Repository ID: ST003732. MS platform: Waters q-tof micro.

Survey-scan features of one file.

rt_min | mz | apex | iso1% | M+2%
4.53 | 746.846 | 2.3e4 | - | -
4.54 | 766.541 | 1.5e5 | 46 | -
4.55 | 772.586 | 7.3e5 | 46 | 12
4.55 | 692.559 | 5.4e5 | 40 | 9
4.55 | 714.542 | 1.6e4 | 43 | -
4.57 | 794.606 | 6.4e5 | 48 | 14
4.57 | 820.622 | 7.0e4 | 52 | -
4.57 | 816.588 | 2.0e4 | 49 | -
4.57 | 768.591 | 1.1e6 | 45 | 13
4.57 | 790.572 | 3.5e4 | 51 | -
4.57 | 915.597 | 2.0e4 | 59 | 17
4.57 | 932.624 | 1.1e4 | 61 | 24
4.58 | 655.567 | 4.3e4 | 51 | 12
4.58 | 806.555 | 1.1e4 | 43 | -
4.58 | 793.563 | 2.0e4 | - | -
4.59 | 860.618 | 5.5e4 | 60 | -
4.59 | 721.581 | 2.5e4 | - | -
4.59 | 718.576 | 1.1e6 | 40 | -
4.59 | 740.558 | 2.8e4 | 42 | -
4.59 | 717.559 | 2.6e4 | - | -
4.60 | 832.583 | 2.4e4 | 55 | -
4.60 | 810.603 | 9.1e5 | 49 | 14
4.60 | 629.551 | 1.0e5 | 43 | 11
4.60 | 856.584 | 1.3e4 | 53 | -
4.60 | 702.589 | 1.2e4 | 59 | -
4.61 | 889.582 | 3.5e4 | 52 | 18
4.61 | 834.603 | 5.6e5 | 50 | -
4.61 | 743.553 | 2.9e4 | - | -
4.61 | 906.609 | 1.7e4 | 53 | 17
4.62 | 776.560 | 8.3e4 | 49 | 14
4.63 | 750.545 | 7.6e5 | 45 | 12
4.63 | 609.526 | 1.5e4 | 43 | -
4.64 | 836.617 | 4.8e5 | 49 | 15
4.64 | 364.263 | 3.0e4 | 21 | 3
4.64 | 583.510 | 2.3e4 | 42 | -
4.64 | 361.275 | 1.2e4 | 29 | -
4.64 | 724.530 | 1.0e6 | 42 | 11
4.64 | 484.283 | 1.7e4 | 30 | -
4.65 | 839.626 | 1.6e4 | - | -
4.65 | 746.503 | 1.5e4 | 53 | 23
4.65 | 780.563 | 3.4e4 | 56 | -
4.66 | 858.601 | 1.1e4 | 53 | -
4.66 | 784.587 | 2.7e5 | 48 | -
4.66 | 798.603 | 8.7e4 | 48 | 14
4.66 | 754.540 | 7.2e4 | 50 | -
4.67 | 806.587 | 2.5e4 | - | -
4.68 | 674.513 | 4.7e4 | 43 | 9
4.68 | 700.530 | 1.8e4 | 45 | -
4.68 | 792.585 | 4.4e4 | 50 | -
4.68 | 704.528 | 4.3e4 | 45 | 13
4.68 | 818.599 | 1.1e4 | 46 | 83
4.69 | 730.542 | 5.0e4 | 43 | -
4.69 | 744.592 | 3.7e5 | 46 | -
4.69 | 719.580 | 2.8e5 | - | -
4.70 | 770.605 | 4.9e4 | 44 | -
4.70 | 740.559 | 3.5e4 | 43 | -
4.70 | 756.548 | 2.3e4 | - | -
4.70 | 766.573 | 2.2e4 | 50 | -
4.72 | 762.536 | 1.8e4 | 59 | 16
4.72 | 769.585 | 3.3e4 | - | -
4.72 | 840.576 | 1.4e4 | 54 | -
4.73 | 752.560 | 9.5e4 | 45 | 17
4.73 | 820.621 | 4.1e4 | 52 | 31
4.73 | 818.575 | 2.6e4 | 51 | -
4.73 | 663.455 | 2.5e4 | 50 | -
4.73 | 706.576 | 1.8e4 | 43 | 11
4.73 | 605.552 | 9.8e4 | 42 | 10
4.73 | 726.544 | 7.3e4 | 41 | 13
4.74 | 865.583 | 3.0e4 | 55 | 19
4.74 | 824.618 | 1.9e4 | 53 | 16
4.74 | 882.610 | 1.3e4 | 49 | -
4.74 | 814.543 | 3.0e4 | 54 | 19
4.74 | 651.536 | 2.5e4 | 47 | 21
4.74 | 742.543 | 1.5e4 | 45 | -
4.74 | 808.596 | 1.4e4 | - | -
4.75 | 792.556 | 8.5e5 | 49 | 21
4.75 | 704.555 | 1.2e4 | 47 | -
4.76 | 862.634 | 3.0e4 | 54 | -
4.76 | 768.560 | 4.9e4 | - | -
4.78 | 756.558 | 2.7e4 | 45 | 15
4.78 | 734.848 | 7.8e4 | - | -
4.78 | 735.007 | 3.6e4 | 10 | -
4.78 | 735.078 | 1.1e4 | - | -
4.79 | 734.573 | 3.3e6 | 46 | 11
4.80 | 810.604 | 2.5e5 | 47 | -
4.80 | 184.074 | 2.7e4 | 8 | -
4.82 | 760.589 | 5.0e6 | 60 | 17
4.82 | 760.868 | 2.0e5 | - | -
4.82 | 761.030 | 1.0e5 | 21 | 1
4.82 | 761.108 | 5.8e4 | 8 | -
4.82 | 762.408 | 3.4e4 | - | -
4.82 | 762.239 | 2.0e4 | - | -
4.82 | 761.400 | 1.3e4 | 109 | -
4.82 | 731.609 | 3.8e4 | - | -
4.83 | 663.455 | 1.2e5 | 47 | 12
4.83 | 770.606 | 4.0e4 | 42 | 16
4.84 | 786.603 | 3.0e6 | 50 | 13
4.84 | 520.510 | 8.3e4 | 37 | 8
4.84 | 786.888 | 5.8e4 | - | -
4.84 | 787.052 | 2.4e4 | - | -
